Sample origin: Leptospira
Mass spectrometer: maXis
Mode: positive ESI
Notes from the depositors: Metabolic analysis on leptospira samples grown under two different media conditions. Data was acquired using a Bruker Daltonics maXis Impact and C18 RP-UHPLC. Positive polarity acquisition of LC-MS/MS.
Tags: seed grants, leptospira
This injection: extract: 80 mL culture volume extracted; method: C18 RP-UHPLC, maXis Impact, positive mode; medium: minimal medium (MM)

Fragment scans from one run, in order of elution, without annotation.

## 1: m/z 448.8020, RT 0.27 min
164.9302 <1.000>; 180.9037 <0.260>; 186.9112 <0.193>; 196.8793 <0.117>; 266.8821 <0.199>; 284.8871 <0.122>; 288.8614 <0.811>; 304.8355 <0.225>; 306.8745 <0.503>; 322.8315 <0.119>; 328.8512 <0.215>; 346.8602 <0.136>; 386.8244 <0.369>; 404.8280 <0.193>

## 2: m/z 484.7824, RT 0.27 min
164.9296 <0.691>; 180.9034 <0.522>; 186.9121 <0.238>; 204.9249 <0.180>; 288.8603 <1.000>; 304.8346 <0.845>; 306.8660 <0.861>; 322.8390 <0.652>; 328.8479 <0.560>; 346.8629 <0.572>; 390.8132 <0.151>; 424.7899 <0.158>; 430.8018 <0.481>; 448.8058 <0.158>

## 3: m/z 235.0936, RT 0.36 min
102.0551 <0.104>; 113.9629 <0.156>; 131.9768 <0.090>; 132.0653 <0.205>; 136.9307 <0.100>; 152.9024 <0.130>; 160.0615 <0.079>; 170.9152 <0.559>; 175.9205 <0.094>; 180.9106 <0.097>; 188.9261 <1.000>; 193.9308 <0.337>; 206.9353 <0.232>; 211.9416 <0.415>

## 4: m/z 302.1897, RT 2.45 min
81.0674 <0.072>; 84.0809 <0.073>; 102.0891 <1.000>; 103.0929 <0.068>; 123.1142 <0.402>; 124.1163 <0.053>; 128.1062 <0.094>; 164.9807 <0.084>; 184.1674 <0.042>; 302.1896 <0.215>

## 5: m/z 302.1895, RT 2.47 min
81.0679 <0.152>; 84.0795 <0.086>; 102.0891 <1.000>; 123.1147 <0.406>; 128.1040 <0.142>; 302.1884 <0.248>

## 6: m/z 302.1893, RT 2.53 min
81.0678 <0.100>; 84.0786 <0.105>; 102.0888 <1.000>; 103.0925 <0.054>; 123.1140 <0.387>; 128.1037 <0.126>; 302.1892 <0.206>

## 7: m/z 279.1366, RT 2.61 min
99.0415 <0.119>; 173.0785 <0.050>; 183.9070 <0.041>; 188.9184 <0.068>; 211.9330 <0.044>; 259.1090 <1.000>; 277.1198 <0.271>

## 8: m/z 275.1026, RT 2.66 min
84.0784 <0.056>; 116.0675 <0.038>; 129.0992 <0.258>; 158.0902 <0.037>; 171.0564 <0.045>; 173.1236 <0.050>; 175.1170 <0.034>; 231.0786 <0.134>; 259.1087 <0.254>; 275.1027 <1.000>

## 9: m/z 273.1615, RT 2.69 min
84.0786 <0.647>; 86.0933 <0.196>; 113.0671 <0.106>; 116.0659 <0.146>; 129.0985 <1.000>; 130.1011 <0.091>; 139.0825 <0.082>; 141.0968 <0.088>; 158.0886 <0.316>; 159.0725 <0.101>; 173.1247 <0.173>; 175.1140 <0.363>; 186.1182 <0.107>; 259.1358 <0.083>

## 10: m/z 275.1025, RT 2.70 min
72.0790 <0.087>; 84.0785 <0.484>; 86.0952 <0.163>; 115.0828 <0.111>; 116.0668 <0.120>; 128.1046 <0.094>; 129.0989 <1.000>; 139.0828 <0.081>; 158.0897 <0.153>; 169.0933 <0.113>; 173.1256 <0.187>; 175.1160 <0.261>; 259.1076 <0.163>; 275.1039 <0.425>

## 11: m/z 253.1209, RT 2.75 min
87.0418 <0.182>; 89.0564 <0.942>; 103.0355 <1.000>; 104.0390 <0.046>; 115.9548 <0.050>; 133.0826 <0.370>; 177.1084 <0.053>; 195.1195 <0.054>; 239.1394 <0.101>

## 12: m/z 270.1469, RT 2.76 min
87.0412 <0.245>; 89.0569 <0.420>; 103.0358 <1.000>; 121.0818 <0.077>; 131.0665 <0.124>; 133.0824 <0.269>; 207.1192 <0.068>

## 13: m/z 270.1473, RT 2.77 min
87.0417 <0.241>; 89.0567 <0.406>; 103.0358 <1.000>; 103.0731 <0.055>; 121.0819 <0.046>; 131.0673 <0.148>; 133.0821 <0.229>; 207.1147 <0.059>

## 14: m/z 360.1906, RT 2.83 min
84.0790 <0.285>; 102.0888 <1.000>; 103.0363 <0.403>; 111.0403 <0.356>; 123.1136 <0.505>; 129.0507 <0.254>; 129.0968 <0.372>; 133.0790 <0.303>; 147.0580 <0.353>; 195.1169 <0.403>; 303.1325 <0.322>; 360.1887 <0.697>

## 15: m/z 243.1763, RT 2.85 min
81.0674 <0.167>; 84.0786 <0.110>; 102.0880 <1.000>; 103.0921 <0.060>; 123.1134 <0.327>; 128.1011 <0.059>

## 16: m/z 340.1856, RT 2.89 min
69.0312 <0.054>; 83.0462 <0.153>; 87.0412 <0.228>; 89.0573 <0.287>; 99.0407 <0.740>; 111.0406 <0.180>; 129.0502 <0.530>; 133.0813 <0.243>; 137.0548 <0.061>; 155.0653 <0.200>; 173.0758 <1.000>; 174.0780 <0.057>; 217.1003 <0.199>; 323.1590 <0.269>

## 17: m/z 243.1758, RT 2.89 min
79.0525 <0.066>; 81.0672 <0.231>; 84.0783 <0.152>; 102.0885 <1.000>; 118.9388 <0.054>; 121.0988 <0.044>; 123.1125 <0.384>; 128.1039 <0.135>; 136.9489 <0.055>; 184.1617 <0.044>; 188.9197 <0.063>

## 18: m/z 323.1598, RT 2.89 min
69.0315 <0.190>; 83.0464 <0.250>; 85.0259 <0.072>; 87.0408 <0.601>; 89.0570 <0.175>; 99.0403 <0.877>; 111.0399 <0.542>; 125.0545 <0.082>; 129.0505 <0.217>; 155.0660 <0.220>; 173.0757 <0.332>; 303.1312 <1.000>; 304.1343 <0.131>; 321.1414 <0.347>

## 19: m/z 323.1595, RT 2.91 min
69.0313 <0.340>; 83.0474 <0.478>; 85.0259 <0.201>; 87.0410 <1.000>; 89.0560 <0.230>; 99.0417 <0.719>; 103.0364 <0.109>; 111.0405 <0.596>; 129.0504 <0.409>; 131.0664 <0.083>; 155.0663 <0.164>; 173.0766 <0.097>; 303.1319 <0.640>; 321.1396 <0.243>

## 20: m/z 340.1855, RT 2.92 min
69.0316 <0.282>; 83.0470 <0.228>; 85.0254 <0.171>; 87.0407 <1.000>; 89.0573 <0.485>; 99.0408 <0.643>; 111.0402 <0.539>; 129.0500 <0.500>; 131.0653 <0.167>; 133.0810 <0.284>; 155.0655 <0.348>; 173.0752 <0.493>; 195.1172 <0.116>; 323.1608 <0.488>

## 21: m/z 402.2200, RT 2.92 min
69.0311 <0.177>; 83.0467 <0.201>; 87.0405 <0.418>; 89.0565 <0.858>; 111.0404 <0.811>; 129.0505 <0.827>; 133.0822 <1.000>; 147.0604 <0.243>; 173.0763 <0.163>; 175.0901 <0.159>; 177.1058 <0.236>; 195.1192 <0.245>; 239.1414 <0.745>; 385.1936 <0.218>

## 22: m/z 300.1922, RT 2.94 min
89.0567 <1.000>; 90.0604 <0.044>; 133.0816 <0.833>; 134.0855 <0.045>; 177.1067 <0.216>; 195.1169 <0.069>; 239.1402 <0.079>; 283.1656 <0.179>

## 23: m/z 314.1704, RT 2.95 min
87.0413 <0.237>; 89.0574 <0.271>; 103.0358 <1.000>; 104.0376 <0.057>; 131.0658 <0.120>; 133.0813 <0.282>; 147.0602 <0.060>; 163.0929 <0.051>; 175.0895 <0.166>; 177.1062 <0.101>; 191.0905 <0.058>; 239.1425 <0.052>; 251.1431 <0.049>

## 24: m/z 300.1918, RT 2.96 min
89.0566 <1.000>; 133.0816 <0.523>; 177.1067 <0.142>; 195.1163 <0.041>; 239.1419 <0.047>; 283.1653 <0.103>

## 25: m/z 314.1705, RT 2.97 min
87.0410 <0.213>; 89.0567 <0.334>; 103.0354 <1.000>; 103.0719 <0.052>; 104.0394 <0.045>; 131.0662 <0.188>; 133.0820 <0.253>; 147.0602 <0.068>; 163.0917 <0.051>; 175.0911 <0.113>; 177.1069 <0.116>

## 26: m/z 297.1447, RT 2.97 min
87.0406 <0.104>; 89.0566 <1.000>; 103.0355 <0.432>; 131.0659 <0.053>; 133.0813 <0.461>; 177.1072 <0.136>; 283.1667 <0.070>

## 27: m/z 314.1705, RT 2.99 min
87.0410 <0.240>; 89.0563 <0.366>; 103.0355 <1.000>; 103.0721 <0.052>; 131.0669 <0.119>; 133.0814 <0.241>; 147.0608 <0.046>; 163.0924 <0.050>; 175.0905 <0.091>; 177.1075 <0.099>

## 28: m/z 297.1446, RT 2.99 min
87.0419 <0.265>; 89.0569 <1.000>; 103.0352 <0.705>; 104.0385 <0.040>; 107.0666 <0.043>; 131.0658 <0.061>; 133.0813 <0.404>; 136.0714 <0.045>; 175.0911 <0.046>; 177.1069 <0.111>; 283.1638 <0.060>

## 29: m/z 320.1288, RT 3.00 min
261.1229 <1.000>; 262.1248 <0.171>; 320.1289 <0.578>

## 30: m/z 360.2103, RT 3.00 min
87.0413 <1.000>; 89.0561 <0.177>; 113.0560 <0.187>; 120.0776 <0.063>; 129.0495 <0.044>; 131.0647 <0.141>; 133.0814 <0.070>; 175.0879 <0.071>; 219.1175 <0.059>; 248.1471 <0.048>; 347.1663 <0.045>

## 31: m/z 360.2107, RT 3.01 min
87.0411 <1.000>; 89.0573 <0.215>; 113.0549 <0.092>; 129.0529 <0.068>; 131.0667 <0.135>; 132.0679 <0.042>; 133.0791 <0.077>; 173.0732 <0.057>; 175.0887 <0.075>; 347.1564 <0.053>

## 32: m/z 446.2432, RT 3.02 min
87.0413 <0.499>; 89.0560 <0.630>; 99.0411 <0.319>; 111.0391 <0.746>; 129.0498 <0.543>; 133.0813 <1.000>; 155.0670 <0.292>; 173.0763 <0.267>; 177.1069 <0.434>; 191.0828 <0.176>; 199.0899 <0.172>; 239.1423 <0.326>; 283.1664 <0.329>; 429.2191 <0.389>

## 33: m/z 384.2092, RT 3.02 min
85.0255 <0.044>; 87.0412 <0.083>; 89.0559 <0.190>; 99.0407 <0.351>; 100.0450 <0.043>; 111.0403 <0.126>; 129.0496 <0.296>; 133.0809 <0.282>; 155.0664 <0.046>; 173.0758 <1.000>; 174.0791 <0.093>; 177.1082 <0.140>; 217.0998 <0.179>; 367.1861 <0.121>

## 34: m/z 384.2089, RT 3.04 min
69.0310 <0.118>; 83.0466 <0.115>; 87.0406 <0.273>; 89.0565 <0.521>; 99.0405 <1.000>; 111.0405 <0.314>; 129.0501 <0.629>; 133.0813 <0.484>; 143.0655 <0.104>; 155.0653 <0.507>; 173.0752 <0.905>; 177.1064 <0.107>; 217.0998 <0.304>; 367.1828 <0.360>

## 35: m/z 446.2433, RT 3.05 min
83.0459 <0.117>; 87.0413 <0.259>; 89.0567 <0.646>; 99.0406 <0.115>; 111.0406 <0.422>; 129.0502 <0.639>; 133.0819 <1.000>; 147.0604 <0.142>; 155.0677 <0.116>; 173.0751 <0.145>; 177.1056 <0.356>; 283.1639 <0.397>; 411.2062 <0.128>; 429.2189 <0.251>

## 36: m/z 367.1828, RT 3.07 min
69.0311 <0.307>; 83.0460 <0.296>; 87.0406 <1.000>; 89.0563 <0.537>; 99.0405 <0.587>; 111.0402 <0.608>; 125.0552 <0.197>; 129.0503 <0.285>; 131.0672 <0.126>; 133.0822 <0.293>; 155.0656 <0.287>; 347.1553 <0.152>; 365.1607 <0.127>; 367.1817 <0.138>

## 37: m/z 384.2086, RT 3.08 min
69.0312 <0.232>; 83.0460 <0.256>; 87.0408 <1.000>; 89.0564 <0.928>; 99.0409 <0.661>; 111.0401 <0.808>; 125.0556 <0.205>; 129.0501 <0.503>; 131.0659 <0.190>; 133.0813 <0.746>; 155.0654 <0.666>; 173.0755 <0.532>; 175.0908 <0.185>; 367.1837 <0.821>

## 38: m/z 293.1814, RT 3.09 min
81.0680 <0.141>; 84.0772 <0.123>; 99.0406 <0.065>; 101.0213 <0.119>; 102.0875 <0.755>; 123.1119 <0.430>; 128.1030 <0.097>; 145.0448 <0.791>; 193.1366 <0.127>; 202.1000 <1.000>; 203.1025 <0.071>; 206.0609 <0.041>; 228.1134 <0.050>

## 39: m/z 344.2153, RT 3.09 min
89.0564 <1.000>; 133.0813 <0.854>; 134.0843 <0.050>; 177.1062 <0.262>; 283.1653 <0.053>; 327.1899 <0.121>

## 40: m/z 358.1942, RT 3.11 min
87.0405 <0.269>; 89.0561 <0.363>; 103.0352 <1.000>; 103.0740 <0.051>; 131.0655 <0.148>; 133.0806 <0.392>; 147.0597 <0.134>; 163.0899 <0.047>; 175.0902 <0.157>; 177.1060 <0.164>; 207.1160 <0.042>; 209.1299 <0.052>; 219.1133 <0.048>

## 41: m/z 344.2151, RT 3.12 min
89.0563 <1.000>; 90.0593 <0.044>; 133.0810 <0.702>; 134.0845 <0.043>; 177.1060 <0.169>; 327.1895 <0.090>

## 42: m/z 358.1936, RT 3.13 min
87.0409 <0.202>; 89.0563 <0.403>; 103.0350 <1.000>; 103.0715 <0.064>; 131.0656 <0.130>; 133.0812 <0.393>; 147.0603 <0.093>; 163.0910 <0.050>; 175.0900 <0.111>; 177.1062 <0.103>; 341.1668 <0.040>

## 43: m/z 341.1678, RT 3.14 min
87.0403 <0.142>; 89.0562 <1.000>; 103.0352 <0.426>; 133.0811 <0.756>; 177.1059 <0.156>; 327.1873 <0.056>

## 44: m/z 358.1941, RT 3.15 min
87.0407 <0.239>; 89.0564 <0.417>; 103.0353 <1.000>; 103.0712 <0.056>; 104.0387 <0.042>; 131.0653 <0.102>; 133.0809 <0.318>; 147.0602 <0.093>; 175.0910 <0.091>; 177.1063 <0.085>

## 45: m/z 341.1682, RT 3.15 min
87.0405 <0.210>; 89.0563 <1.000>; 103.0356 <0.731>; 131.0667 <0.091>; 133.0813 <0.675>; 147.0588 <0.082>; 175.0910 <0.051>; 177.1064 <0.200>; 317.0137 <0.080>; 327.1902 <0.130>

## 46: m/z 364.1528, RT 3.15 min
305.1460 <1.000>; 306.1475 <0.136>; 364.1527 <0.605>

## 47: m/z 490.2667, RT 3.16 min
87.0405 <0.259>; 89.0566 <0.550>; 111.0398 <0.434>; 129.0500 <0.455>; 133.0810 <1.000>; 151.0905 <0.137>; 173.0748 <0.182>; 177.1062 <0.409>; 195.1162 <0.160>; 227.0772 <0.224>; 239.1407 <0.168>; 245.0888 <0.151>; 327.1912 <0.220>; 473.2401 <0.265>

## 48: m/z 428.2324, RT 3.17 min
83.0459 <0.121>; 87.0407 <0.336>; 89.0562 <0.713>; 99.0401 <1.000>; 111.0399 <0.416>; 129.0500 <0.606>; 133.0810 <0.808>; 143.0642 <0.142>; 155.0649 <0.763>; 173.0747 <0.883>; 177.1061 <0.221>; 217.0995 <0.525>; 261.1239 <0.259>; 411.2065 <0.524>

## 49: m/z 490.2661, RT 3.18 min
87.0411 <0.197>; 89.0561 <0.573>; 111.0397 <0.355>; 113.0550 <0.142>; 127.0341 <0.131>; 129.0500 <0.363>; 133.0812 <0.708>; 155.0657 <0.170>; 177.1066 <0.305>; 227.0760 <1.000>; 228.0781 <0.162>; 239.1384 <0.126>; 245.0866 <0.564>; 327.1858 <0.139>

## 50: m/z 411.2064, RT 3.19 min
83.0460 <0.271>; 87.0407 <0.822>; 89.0564 <1.000>; 99.0399 <0.949>; 111.0396 <0.918>; 125.0553 <0.355>; 129.0503 <0.274>; 131.0651 <0.223>; 133.0816 <0.715>; 155.0651 <0.694>; 173.0749 <0.197>; 175.0885 <0.229>; 261.1234 <0.192>; 411.2081 <0.203>

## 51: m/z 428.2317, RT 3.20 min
83.0460 <0.239>; 87.0406 <0.817>; 89.0560 <1.000>; 99.0401 <0.678>; 111.0397 <0.810>; 125.0549 <0.254>; 129.0497 <0.310>; 131.0652 <0.270>; 133.0807 <0.803>; 155.0646 <0.646>; 173.0744 <0.225>; 177.1053 <0.179>; 261.1236 <0.276>; 411.2062 <0.733>

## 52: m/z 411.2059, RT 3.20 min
69.0316 <0.178>; 83.0454 <0.382>; 87.0404 <1.000>; 89.0561 <0.923>; 99.0402 <0.638>; 111.0395 <0.825>; 125.0554 <0.253>; 129.0492 <0.209>; 131.0653 <0.244>; 133.0808 <0.725>; 151.0916 <0.173>; 155.0646 <0.602>; 175.0898 <0.231>; 411.2062 <0.199>

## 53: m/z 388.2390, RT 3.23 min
89.0562 <1.000>; 90.0594 <0.052>; 133.0810 <0.921>; 134.0847 <0.057>; 177.1059 <0.288>; 327.1889 <0.041>; 371.2131 <0.118>

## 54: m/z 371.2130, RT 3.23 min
89.0561 <1.000>; 133.0811 <0.771>; 177.1059 <0.172>

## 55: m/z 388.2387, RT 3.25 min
87.0406 <0.045>; 89.0562 <1.000>; 90.0596 <0.049>; 133.0808 <0.750>; 134.0846 <0.050>; 177.1056 <0.217>; 371.2130 <0.096>

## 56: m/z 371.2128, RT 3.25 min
89.0560 <1.000>; 90.0592 <0.047>; 99.0410 <0.046>; 133.0809 <0.554>; 177.1061 <0.137>

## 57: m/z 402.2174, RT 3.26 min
87.0403 <0.190>; 89.0561 <0.390>; 103.0349 <1.000>; 131.0653 <0.133>; 133.0806 <0.452>; 147.0596 <0.105>; 163.0900 <0.042>; 175.0905 <0.110>; 177.1063 <0.174>; 191.0844 <0.042>; 385.1906 <0.047>

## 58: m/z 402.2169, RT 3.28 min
87.0406 <0.200>; 89.0560 <0.446>; 103.0347 <1.000>; 104.0388 <0.052>; 131.0653 <0.128>; 133.0810 <0.383>; 147.0591 <0.101>; 163.0903 <0.051>; 175.0894 <0.072>; 177.1052 <0.109>; 349.1676 <0.052>

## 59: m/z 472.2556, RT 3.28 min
87.0403 <0.275>; 89.0561 <0.737>; 99.0403 <0.782>; 111.0395 <0.542>; 113.0555 <0.146>; 129.0493 <0.596>; 133.0808 <0.969>; 143.0652 <0.161>; 155.0645 <0.811>; 173.0743 <1.000>; 177.1058 <0.342>; 217.0985 <0.744>; 261.1232 <0.323>; 455.2311 <0.424>

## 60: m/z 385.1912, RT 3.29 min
87.0409 <0.060>; 89.0560 <1.000>; 90.0599 <0.059>; 103.0349 <0.379>; 131.0648 <0.078>; 133.0809 <0.816>; 177.1064 <0.231>; 239.1379 <0.052>; 371.2128 <0.124>
